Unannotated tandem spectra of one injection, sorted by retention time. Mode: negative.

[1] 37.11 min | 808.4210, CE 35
peaks = [(372.285, 27), (375.320, 123), (389.253, 274), (390.345, 78), (472.474, 36), (477.312, 26), (488.300, 43), (512.377, 41), (513.336, 24), (537.348, 24), (557.435, 32), (581.583, 93), (582.499, 28), (585.457, 810), (586.455, 494), (598.473, 289), (599.336, 107), (610.258, 82), (627.640, 25), (695.383, 49), (696.502, 49), (702.496, 61), (749.571, 26), (766.419, 627), (767.400, 348), (790.478, 455), (791.470, 1000), (792.518, 491)]

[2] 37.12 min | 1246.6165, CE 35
peaks = [(430.310, 34), (431.368, 25), (442.337, 50), (497.271, 39), (539.131, 29), (541.285, 140), (559.360, 60), (616.703, 23), (656.315, 24), (803.665, 33), (816.550, 62), (843.247, 42), (860.668, 47), (861.540, 152), (927.578, 108), (931.693, 55), (971.471, 861), (1037.755, 29), (1060.640, 113), (1078.558, 292), (1099.812, 23), (1100.482, 83), (1101.548, 44), (1117.592, 34), (1184.750, 31), (1228.662, 1000), (1229.606, 29)]

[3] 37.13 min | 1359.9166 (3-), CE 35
peaks = [(774.156, 73), (931.043, 85), (1066.811, 125), (1107.046, 120), (1115.408, 75), (1170.318, 70), (1279.115, 76), (1280.084, 80), (1286.488, 140), (1289.177, 85), (1292.453, 155), (1294.890, 188), (1298.317, 132), (1301.165, 158), (1306.674, 321), (1307.393, 120), (1311.502, 133), (1312.818, 879), (1316.520, 71), (1317.582, 81), (1321.682, 269), (1324.114, 69), (1327.478, 1000), (1329.881, 76), (1331.001, 320), (1333.167, 123), (1339.568, 935), (1345.641, 193)]

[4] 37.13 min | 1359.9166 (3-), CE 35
peaks = [(774.455, 52), (846.026, 47), (1044.565, 59), (1160.931, 48), (1209.448, 52), (1239.318, 85), (1240.990, 77), (1259.549, 50), (1265.984, 59), (1271.762, 68), (1280.235, 95), (1291.889, 52), (1296.798, 45), (1302.802, 83), (1306.791, 210), (1311.247, 75), (1312.836, 341), (1321.441, 130), (1327.443, 1000), (1330.622, 67), (1339.415, 649), (1342.446, 120), (1345.324, 226), (1459.071, 44), (1603.885, 64), (1951.617, 56), (1969.744, 117), (1991.163, 72)]

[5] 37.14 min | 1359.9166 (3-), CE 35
peaks = [(774.508, 72), (1066.701, 82), (1075.470, 55), (1106.745, 56), (1115.425, 51), (1236.409, 51), (1265.804, 72), (1274.347, 59), (1280.248, 55), (1289.036, 127), (1292.616, 101), (1294.819, 78), (1298.529, 45), (1301.121, 82), (1306.905, 480), (1312.999, 717), (1316.192, 90), (1321.786, 604), (1324.994, 65), (1327.050, 90), (1327.683, 1000), (1331.006, 118), (1333.647, 199), (1334.409, 96), (1339.589, 821), (1340.269, 183), (1342.371, 55), (1345.744, 160)]

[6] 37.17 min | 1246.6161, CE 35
peaks = [(415.111, 34), (431.118, 20), (541.364, 163), (559.374, 29), (656.583, 27), (705.462, 39), (786.229, 34), (803.544, 53), (816.564, 120), (843.155, 74), (844.167, 24), (861.599, 177), (927.592, 57), (931.381, 55), (971.491, 635), (1060.537, 53), (1078.640, 243), (1082.508, 26), (1099.693, 31), (1100.686, 48), (1117.734, 26), (1184.900, 25), (1210.830, 50), (1228.707, 1000)]

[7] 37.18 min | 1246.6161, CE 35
peaks = [(373.294, 36), (414.348, 36), (430.339, 36), (431.372, 35), (541.397, 134), (559.320, 61), (705.431, 47), (803.605, 86), (804.450, 51), (816.446, 54), (843.297, 86), (860.434, 38), (861.616, 180), (862.536, 57), (927.522, 54), (931.512, 76), (932.645, 69), (971.550, 810), (972.600, 358), (989.664, 47), (1078.588, 258), (1079.457, 168), (1083.512, 35), (1100.222, 84), (1101.202, 47), (1211.690, 47), (1228.623, 1000), (1229.604, 745)]

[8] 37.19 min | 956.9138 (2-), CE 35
peaks = [(525.465, 127), (694.096, 157), (773.326, 94), (792.028, 125), (810.712, 93), (846.660, 105), (847.684, 93), (856.247, 219), (868.221, 115), (869.044, 98), (877.755, 339), (891.333, 136), (896.165, 197), (899.678, 269), (905.334, 146), (911.379, 130), (924.278, 131), (925.928, 209), (926.665, 220), (927.456, 98), (933.315, 654), (934.962, 1000), (935.729, 715), (939.656, 710), (942.220, 392), (1122.527, 168), (1388.548, 292), (1389.692, 247)]

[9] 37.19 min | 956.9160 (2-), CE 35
peaks = [(525.342, 244), (693.967, 407), (759.158, 76), (777.110, 81), (791.716, 406), (809.585, 124), (847.063, 124), (853.639, 93), (856.077, 196), (873.992, 83), (877.726, 274), (889.321, 88), (890.715, 180), (896.512, 84), (899.671, 522), (905.084, 197), (920.255, 120), (923.941, 121), (926.170, 435), (932.912, 587), (935.133, 1000), (938.824, 186), (939.560, 323), (942.223, 350), (1122.684, 117), (1191.374, 87), (1388.559, 494), (1389.547, 225)]

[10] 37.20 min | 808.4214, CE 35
peaks = [(306.126, 46), (336.152, 52), (371.007, 65), (375.379, 143), (382.331, 44), (389.210, 222), (390.279, 78), (417.762, 72), (448.316, 48), (470.439, 80), (556.552, 72), (582.444, 91), (585.409, 1000), (586.442, 542), (598.336, 107), (599.347, 56), (660.366, 54), (703.398, 40), (719.013, 85), (748.738, 75), (766.568, 408), (767.548, 340), (773.571, 63), (774.335, 110), (790.454, 419), (791.429, 891), (792.480, 550), (793.476, 112)]

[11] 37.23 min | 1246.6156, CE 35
peaks = [(380.037, 26), (431.286, 26), (497.456, 24), (541.459, 68), (732.557, 35), (785.233, 28), (786.454, 25), (803.471, 23), (816.543, 107), (843.501, 61), (844.462, 20), (861.401, 65), (927.581, 77), (931.624, 60), (953.741, 26), (971.486, 593), (989.490, 74), (1078.591, 254), (1099.825, 64), (1100.588, 43), (1210.531, 42), (1228.603, 1000)]

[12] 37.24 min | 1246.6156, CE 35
peaks = [(373.394, 32), (431.171, 90), (541.393, 187), (559.382, 58), (656.385, 60), (705.492, 113), (803.378, 38), (816.421, 95), (817.568, 88), (843.620, 90), (844.504, 98), (860.483, 38), (861.584, 185), (927.598, 62), (928.485, 176), (931.595, 117), (932.645, 41), (971.535, 1000), (972.558, 405), (1078.665, 279), (1079.732, 191), (1082.569, 52), (1100.569, 75), (1101.284, 39), (1211.807, 69), (1214.167, 31), (1228.692, 960), (1229.599, 802)]

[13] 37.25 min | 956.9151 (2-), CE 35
peaks = [(525.414, 224), (694.018, 256), (791.278, 182), (792.221, 226), (816.726, 122), (856.136, 299), (868.699, 185), (869.591, 133), (877.762, 345), (890.522, 217), (896.295, 208), (899.691, 386), (904.753, 217), (926.394, 493), (933.149, 655), (934.120, 207), (935.294, 1000), (936.107, 122), (939.285, 515), (940.072, 179), (942.073, 410), (942.715, 275), (1086.497, 164), (1122.558, 134), (1123.566, 105), (1370.424, 125), (1388.701, 405), (1389.698, 260)]

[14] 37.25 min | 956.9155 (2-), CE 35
peaks = [(525.369, 142), (693.900, 80), (791.661, 106), (792.579, 66), (802.984, 110), (816.628, 123), (834.227, 76), (835.130, 73), (846.748, 145), (855.841, 323), (877.340, 335), (890.957, 176), (896.025, 98), (899.654, 343), (904.835, 162), (910.970, 146), (920.096, 86), (925.909, 203), (926.789, 144), (933.283, 467), (935.216, 1000), (938.969, 210), (939.741, 204), (942.220, 619), (1016.543, 73), (1122.584, 199), (1388.656, 244), (1389.705, 172)]

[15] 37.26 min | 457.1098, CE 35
peaks = [(144.067, 1000), (145.118, 207), (206.086, 489), (225.050, 49), (305.081, 106), (310.961, 189), (314.350, 102), (340.324, 265), (341.276, 805), (361.211, 96), (366.288, 70), (367.923, 84), (372.691, 140), (411.428, 587), (412.994, 188), (421.000, 264), (438.043, 793), (438.838, 224), (439.728, 83), (447.369, 152)]

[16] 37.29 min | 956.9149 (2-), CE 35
peaks = [(525.324, 256), (542.950, 99), (791.174, 153), (792.203, 411), (809.488, 104), (855.892, 321), (868.703, 171), (875.552, 132), (877.768, 298), (884.441, 128), (890.415, 157), (896.099, 224), (899.620, 447), (905.258, 173), (911.209, 175), (924.025, 161), (926.307, 555), (933.208, 764), (934.985, 1000), (935.609, 368), (938.708, 458), (939.544, 697), (942.090, 502), (1008.504, 108), (1016.388, 128), (1122.489, 254), (1273.282, 120), (1388.673, 404)]

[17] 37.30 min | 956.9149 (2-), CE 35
peaks = [(525.298, 333), (693.908, 171), (694.511, 159), (791.646, 276), (834.772, 182), (856.143, 427), (862.787, 114), (877.794, 479), (883.147, 113), (884.711, 182), (890.354, 109), (891.148, 119), (895.977, 183), (896.607, 119), (899.699, 441), (926.239, 469), (926.945, 248), (933.206, 913), (934.062, 137), (934.887, 480), (935.613, 1000), (939.287, 827), (940.082, 232), (942.262, 745), (1122.413, 318), (1123.438, 143), (1388.627, 539), (1389.754, 321)]

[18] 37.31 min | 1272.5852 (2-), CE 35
peaks = [(880.487, 60), (1085.628, 25), (1132.601, 20), (1150.538, 138), (1151.610, 47), (1167.665, 51), (1215.038, 222), (1215.824, 61), (1223.853, 1000), (1279.513, 22), (1296.739, 119), (1297.767, 23), (1437.589, 30), (1566.826, 30)]

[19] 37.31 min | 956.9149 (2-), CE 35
peaks = [(525.317, 162), (694.212, 208), (791.638, 165), (792.539, 229), (855.908, 167), (869.168, 189), (877.300, 172), (878.084, 343), (890.808, 433), (896.405, 171), (899.897, 333), (905.936, 261), (917.961, 182), (924.231, 246), (926.548, 603), (933.256, 530), (934.072, 453), (935.365, 1000), (936.101, 599), (939.628, 746), (940.359, 363), (942.225, 833), (1086.704, 150), (1122.585, 152), (1123.513, 211), (1388.711, 256), (1389.596, 356), (1390.532, 217)]

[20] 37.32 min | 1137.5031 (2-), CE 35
peaks = [(749.404, 24), (793.356, 21), (974.198, 160), (987.038, 75), (996.261, 180), (1060.232, 21), (1063.305, 92), (1084.888, 61), (1085.598, 62), (1094.334, 126), (1097.844, 28), (1100.599, 81), (1106.790, 281), (1115.811, 1000), (1116.623, 49), (1119.798, 39), (1122.831, 62), (1352.550, 29), (1481.599, 30)]

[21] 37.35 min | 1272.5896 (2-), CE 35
peaks = [(859.932, 21), (880.535, 59), (1150.563, 140), (1151.720, 37), (1167.641, 39), (1206.564, 24), (1214.981, 172), (1215.600, 97), (1223.859, 1000), (1296.751, 105), (1297.835, 38), (1437.669, 26)]

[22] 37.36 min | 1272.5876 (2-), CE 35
peaks = [(859.645, 21), (880.509, 94), (881.511, 30), (1009.680, 23), (1132.467, 24), (1150.543, 224), (1151.583, 89), (1167.609, 73), (1168.604, 33), (1206.133, 31), (1206.955, 26), (1215.071, 275), (1215.778, 210), (1223.681, 839), (1224.367, 1000), (1255.464, 29), (1279.696, 36), (1296.719, 155), (1297.748, 86), (1437.654, 42), (1566.703, 40), (1567.677, 27), (1996.992, 57)]

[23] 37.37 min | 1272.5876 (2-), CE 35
peaks = [(859.573, 28), (880.554, 71), (1009.679, 31), (1150.614, 212), (1167.420, 70), (1206.335, 42), (1215.032, 256), (1223.693, 1000), (1279.754, 24), (1296.738, 194), (1437.644, 29), (1566.724, 26)]

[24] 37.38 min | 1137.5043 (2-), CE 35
peaks = [(974.328, 117), (981.533, 22), (996.237, 166), (1063.209, 56), (1072.083, 25), (1085.288, 161), (1094.469, 64), (1097.893, 21), (1100.762, 49), (1106.518, 64), (1107.224, 110), (1113.763, 20), (1115.817, 1000), (1116.687, 60), (1120.219, 38), (1122.742, 84)]

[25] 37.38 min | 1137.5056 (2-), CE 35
peaks = [(853.197, 28), (891.258, 25), (943.585, 33), (964.933, 23), (974.166, 86), (996.172, 180), (1063.042, 63), (1072.219, 26), (1084.899, 60), (1085.518, 22), (1087.690, 24), (1093.903, 72), (1097.891, 26), (1100.670, 30), (1106.686, 193), (1115.753, 1000), (1119.674, 57), (1122.628, 46), (1352.873, 45), (1782.804, 27), (1973.915, 23)]

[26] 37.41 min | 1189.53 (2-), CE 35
peaks = [(680.487, 163), (1084.597, 138), (1116.665, 131), (1117.750, 183), (1118.685, 101), (1131.522, 140), (1134.271, 144), (1135.227, 95), (1139.871, 215), (1140.838, 121), (1144.912, 128), (1147.047, 107), (1147.886, 120), (1150.204, 467), (1155.194, 199), (1156.320, 845), (1157.454, 291), (1158.409, 289), (1159.148, 88), (1163.318, 279), (1166.951, 705), (1167.586, 257), (1171.976, 1000), (1172.619, 736), (1174.627, 94), (1227.552, 304), (1228.483, 126), (1981.744, 344)]

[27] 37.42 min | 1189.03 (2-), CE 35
peaks = [(680.486, 84), (1084.370, 120), (1095.628, 132), (1109.498, 78), (1116.595, 134), (1117.565, 234), (1118.372, 62), (1130.921, 99), (1131.882, 94), (1134.019, 98), (1139.839, 168), (1141.035, 81), (1144.645, 166), (1147.014, 55), (1150.006, 383), (1155.112, 90), (1156.096, 573), (1157.202, 294), (1157.986, 116), (1158.596, 119), (1163.371, 198), (1166.825, 855), (1171.066, 44), (1172.045, 1000), (1174.057, 138), (1227.508, 190), (1631.623, 68), (1663.585, 44)]

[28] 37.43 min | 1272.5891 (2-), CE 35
peaks = [(880.576, 44), (1150.535, 141), (1167.741, 29), (1205.989, 20), (1214.988, 232), (1215.725, 56), (1223.867, 1000), (1296.689, 99), (1297.652, 23), (1566.659, 26)]

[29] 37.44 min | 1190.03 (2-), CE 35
peaks = [(680.406, 177), (681.356, 70), (1084.585, 141), (1116.498, 66), (1118.396, 71), (1132.199, 171), (1134.505, 185), (1140.052, 61), (1141.863, 70), (1146.946, 78), (1147.783, 110), (1150.302, 395), (1151.261, 71), (1154.913, 64), (1156.320, 937), (1157.308, 382), (1158.380, 153), (1159.137, 63), (1163.399, 281), (1164.269, 72), (1166.997, 419), (1167.757, 364), (1172.062, 684), (1172.781, 1000), (1174.210, 158), (1227.579, 211), (1228.664, 72), (1631.483, 67)]

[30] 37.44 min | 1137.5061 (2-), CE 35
peaks = [(900.117, 40), (965.106, 59), (965.719, 23), (973.884, 74), (974.563, 51), (980.872, 35), (987.439, 41), (996.197, 292), (1021.464, 25), (1054.614, 33), (1063.902, 45), (1072.491, 108), (1085.005, 83), (1091.640, 75), (1094.270, 77), (1100.918, 57), (1106.468, 143), (1107.154, 79), (1114.260, 24), (1115.754, 1000), (1116.694, 101), (1120.136, 62), (1122.871, 65), (1352.807, 46), (1782.716, 26), (1783.777, 25), (1971.501, 145), (1999.435, 166)]

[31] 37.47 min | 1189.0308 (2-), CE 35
peaks = [(542.344, 36), (680.438, 153), (1084.527, 92), (1116.640, 42), (1117.788, 61), (1132.409, 71), (1133.778, 75), (1134.648, 102), (1141.346, 76), (1146.861, 48), (1147.769, 127), (1150.284, 317), (1152.516, 45), (1155.308, 119), (1156.006, 295), (1156.608, 350), (1157.436, 161), (1158.548, 95), (1163.396, 191), (1167.007, 324), (1167.705, 150), (1172.282, 1000), (1174.287, 115), (1227.560, 191), (1228.712, 46), (1631.675, 71), (1663.658, 39), (1835.813, 47)]

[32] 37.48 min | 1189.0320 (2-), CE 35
peaks = [(542.273, 43), (680.464, 119), (681.543, 37), (1084.601, 72), (1116.461, 56), (1117.778, 61), (1132.288, 61), (1133.482, 51), (1134.457, 93), (1135.140, 72), (1140.884, 42), (1147.949, 68), (1150.444, 213), (1151.243, 58), (1155.493, 117), (1156.368, 432), (1157.320, 254), (1158.398, 65), (1163.432, 145), (1164.315, 109), (1167.332, 341), (1168.259, 50), (1171.678, 34), (1172.558, 1000), (1174.357, 108), (1227.538, 120), (1228.521, 75), (1835.700, 37)]

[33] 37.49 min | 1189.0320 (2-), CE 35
peaks = [(542.366, 41), (680.465, 171), (1084.610, 60), (1116.482, 63), (1117.265, 37), (1117.991, 57), (1132.179, 58), (1133.142, 31), (1134.261, 168), (1135.071, 45), (1139.401, 38), (1140.982, 38), (1144.557, 46), (1147.314, 118), (1150.116, 263), (1151.400, 31), (1155.287, 79), (1156.198, 445), (1157.152, 109), (1158.262, 109), (1163.206, 176), (1166.436, 104), (1167.046, 300), (1172.095, 1000), (1174.117, 53), (1227.548, 144), (1631.684, 57), (1835.839, 45)]

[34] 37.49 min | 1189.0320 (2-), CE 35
peaks = [(680.529, 169), (681.599, 78), (1084.454, 72), (1118.758, 111), (1132.351, 88), (1133.390, 129), (1134.522, 156), (1135.505, 149), (1142.096, 146), (1147.855, 106), (1150.483, 243), (1151.250, 231), (1155.451, 144), (1156.538, 688), (1157.302, 590), (1158.387, 156), (1159.300, 79), (1163.923, 262), (1164.681, 142), (1167.770, 675), (1168.811, 93), (1172.552, 924), (1173.225, 1000), (1174.785, 203), (1175.542, 78), (1227.631, 121), (1228.609, 185), (1632.637, 69)]

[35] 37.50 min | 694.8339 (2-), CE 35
peaks = [(507.492, 104), (555.906, 132), (562.442, 210), (571.148, 1000), (580.060, 114), (620.823, 150), (629.375, 396), (630.030, 116), (632.490, 178), (635.596, 229), (655.101, 290), (660.449, 163), (663.963, 654), (664.715, 564), (673.104, 581), (673.936, 309), (674.582, 353), (677.567, 702), (678.511, 128), (685.809, 500), (686.450, 860), (729.417, 195), (740.540, 116), (1013.685, 401), (1014.674, 128), (1015.583, 157), (1142.689, 130), (1143.610, 144)]

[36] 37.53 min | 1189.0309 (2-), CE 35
peaks = [(680.480, 121), (1084.503, 104), (1116.450, 51), (1117.445, 31), (1118.205, 43), (1132.282, 50), (1133.119, 43), (1134.365, 171), (1135.491, 36), (1141.276, 109), (1147.687, 90), (1150.266, 232), (1152.170, 37), (1155.245, 128), (1156.388, 556), (1157.521, 140), (1163.337, 139), (1164.048, 47), (1167.234, 296), (1172.349, 1000), (1174.139, 82), (1227.542, 157), (1228.545, 52), (1631.650, 42), (1632.689, 33), (1663.696, 30), (1835.895, 49), (1993.635, 43)]

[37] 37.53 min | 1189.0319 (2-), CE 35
peaks = [(680.418, 142), (1084.595, 124), (1085.719, 62), (1116.587, 54), (1132.245, 68), (1133.084, 85), (1134.040, 95), (1134.670, 136), (1135.460, 64), (1141.413, 73), (1146.785, 62), (1147.818, 81), (1150.333, 317), (1151.144, 87), (1155.532, 185), (1156.456, 622), (1157.159, 224), (1157.814, 156), (1158.691, 55), (1163.404, 200), (1164.077, 88), (1167.364, 371), (1168.321, 162), (1172.309, 1000), (1173.108, 325), (1174.391, 123), (1227.580, 170), (1228.564, 90)]

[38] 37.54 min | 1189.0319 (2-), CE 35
peaks = [(542.225, 31), (654.486, 30), (680.422, 168), (1084.633, 105), (1094.199, 37), (1111.024, 32), (1116.576, 63), (1117.613, 84), (1132.440, 62), (1134.082, 189), (1139.548, 42), (1146.275, 37), (1147.436, 119), (1150.058, 286), (1155.098, 116), (1156.086, 500), (1157.029, 200), (1158.276, 86), (1163.043, 103), (1163.671, 38), (1167.080, 329), (1171.978, 1000), (1174.174, 124), (1227.670, 203), (1631.782, 64), (1663.488, 59), (1697.468, 43), (1835.758, 55)]

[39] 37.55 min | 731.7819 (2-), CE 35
peaks = [(591.398, 26), (639.020, 39), (651.937, 69), (660.931, 246), (673.992, 349), (683.100, 1000), (692.105, 21), (700.892, 44), (709.826, 117), (713.446, 60), (722.954, 35), (774.370, 27), (1348.756, 26), (1366.576, 103), (1367.658, 38), (1384.611, 107), (1385.711, 28)]

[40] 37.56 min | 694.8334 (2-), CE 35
peaks = [(277.194, 63), (374.272, 76), (442.501, 107), (550.162, 68), (561.974, 61), (562.809, 97), (570.909, 416), (571.561, 196), (579.839, 146), (614.727, 153), (629.520, 332), (635.897, 151), (643.608, 84), (655.166, 243), (655.986, 72), (664.205, 1000), (673.178, 298), (674.048, 411), (677.029, 115), (677.890, 441), (686.259, 572), (687.094, 80), (729.370, 148), (740.656, 90), (1013.489, 213), (1014.694, 174), (1015.709, 161), (1142.601, 73)]

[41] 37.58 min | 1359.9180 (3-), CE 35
peaks = [(1075.638, 201), (1091.315, 55), (1209.902, 79), (1259.866, 53), (1274.530, 130), (1280.327, 184), (1282.991, 72), (1292.206, 77), (1294.884, 212), (1298.262, 194), (1301.124, 134), (1307.047, 412), (1312.372, 158), (1312.973, 606), (1316.032, 272), (1319.019, 60), (1321.573, 469), (1324.917, 97), (1327.562, 1000), (1330.319, 70), (1331.026, 66), (1333.747, 126), (1339.509, 856), (1342.170, 94), (1345.480, 100), (1969.910, 69), (1983.032, 75), (1991.577, 101)]

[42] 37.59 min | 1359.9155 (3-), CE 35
peaks = [(1005.531, 43), (1066.918, 56), (1171.350, 109), (1209.637, 56), (1286.084, 51), (1296.790, 61), (1298.085, 91), (1300.868, 82), (1306.840, 228), (1312.786, 345), (1315.446, 105), (1316.192, 72), (1321.297, 324), (1325.078, 41), (1327.449, 1000), (1330.741, 63), (1333.402, 152), (1334.968, 42), (1339.327, 286), (1340.016, 54), (1345.366, 219), (1472.072, 44), (1802.549, 43), (1803.783, 58), (1942.716, 40), (1969.855, 94), (1973.250, 53), (1991.440, 86)]

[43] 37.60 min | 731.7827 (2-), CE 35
peaks = [(591.206, 62), (625.935, 51), (639.077, 58), (646.448, 34), (652.125, 145), (660.929, 293), (674.086, 689), (682.908, 1000), (683.555, 211), (691.756, 22), (700.934, 184), (710.067, 112), (713.351, 148), (722.935, 219), (774.377, 41), (889.362, 36), (1304.722, 32), (1348.610, 28), (1366.628, 113), (1367.553, 22), (1384.673, 109), (1385.796, 23)]

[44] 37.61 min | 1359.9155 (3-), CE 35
peaks = [(1040.759, 45), (1066.920, 76), (1075.808, 201), (1209.919, 61), (1268.836, 81), (1274.612, 80), (1280.484, 151), (1286.698, 49), (1289.331, 55), (1292.438, 115), (1295.140, 167), (1298.314, 131), (1301.062, 75), (1301.688, 77), (1307.331, 384), (1313.108, 854), (1316.107, 201), (1321.784, 348), (1325.016, 73), (1327.757, 1000), (1331.210, 105), (1333.998, 202), (1334.825, 54), (1335.559, 43), (1339.837, 539), (1342.750, 42), (1345.791, 152), (1970.553, 49)]

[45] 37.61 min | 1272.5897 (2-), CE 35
peaks = [(752.454, 43), (1022.523, 64), (1039.563, 40), (1214.989, 259), (1223.644, 1000), (1254.656, 24), (1407.795, 56), (1424.846, 65), (1565.703, 22)]

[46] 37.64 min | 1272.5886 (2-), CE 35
peaks = [(752.395, 28), (1022.534, 50), (1039.632, 29), (1215.029, 108), (1215.740, 132), (1224.038, 1000), (1407.746, 40), (1408.720, 22), (1424.777, 44), (1425.818, 39)]

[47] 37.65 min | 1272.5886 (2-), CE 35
peaks = [(752.475, 29), (1022.416, 98), (1039.415, 33), (1215.072, 265), (1223.625, 1000), (1407.734, 47), (1424.810, 90), (1565.682, 23), (1694.671, 36), (1986.362, 37)]

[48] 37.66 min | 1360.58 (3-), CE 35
peaks = [(1040.537, 49), (1066.371, 43), (1075.488, 76), (1209.550, 62), (1274.113, 94), (1280.256, 111), (1292.363, 71), (1294.814, 83), (1298.057, 43), (1300.928, 99), (1306.412, 57), (1307.148, 240), (1312.888, 630), (1315.980, 181), (1318.892, 41), (1321.555, 389), (1322.288, 39), (1324.927, 165), (1327.438, 1000), (1331.083, 56), (1333.669, 131), (1339.731, 688), (1342.518, 112), (1345.403, 150), (1942.866, 60), (1951.896, 56), (1978.902, 35), (1992.482, 38)]

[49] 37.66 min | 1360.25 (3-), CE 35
peaks = [(1013.772, 66), (1031.719, 45), (1040.308, 44), (1066.693, 84), (1112.611, 48), (1294.756, 200), (1298.316, 75), (1306.856, 303), (1309.786, 139), (1312.591, 365), (1315.804, 111), (1316.428, 73), (1321.499, 383), (1327.310, 1000), (1327.997, 49), (1330.913, 64), (1333.734, 243), (1338.539, 91), (1339.378, 443), (1343.028, 49), (1345.473, 196), (1697.103, 55), (1920.496, 61), (1951.856, 88), (1956.501, 48), (1962.270, 66), (1968.085, 51), (1991.855, 44)]

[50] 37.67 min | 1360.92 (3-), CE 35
peaks = [(1066.837, 69), (1075.562, 196), (1116.000, 58), (1160.874, 54), (1209.419, 83), (1210.233, 104), (1265.645, 51), (1270.429, 52), (1274.610, 57), (1277.644, 70), (1280.399, 164), (1289.388, 48), (1292.333, 76), (1294.936, 77), (1297.789, 61), (1301.132, 75), (1306.737, 254), (1307.425, 69), (1313.091, 723), (1315.977, 114), (1321.837, 564), (1324.975, 48), (1327.665, 1000), (1330.884, 206), (1339.678, 769), (1340.422, 156), (1345.599, 125), (1952.560, 47)]

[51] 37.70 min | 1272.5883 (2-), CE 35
peaks = [(752.434, 23), (1022.367, 58), (1039.454, 32), (1206.315, 24), (1215.056, 136), (1215.773, 115), (1224.011, 1000), (1407.782, 36), (1408.719, 24), (1424.730, 46), (1425.809, 32)]

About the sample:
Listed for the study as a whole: food metagenome, blank sample
MS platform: LTQ-FT (Thermo Fisher Scientific)
This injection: organism: food metagenome; food: Liquid milk
Dataset: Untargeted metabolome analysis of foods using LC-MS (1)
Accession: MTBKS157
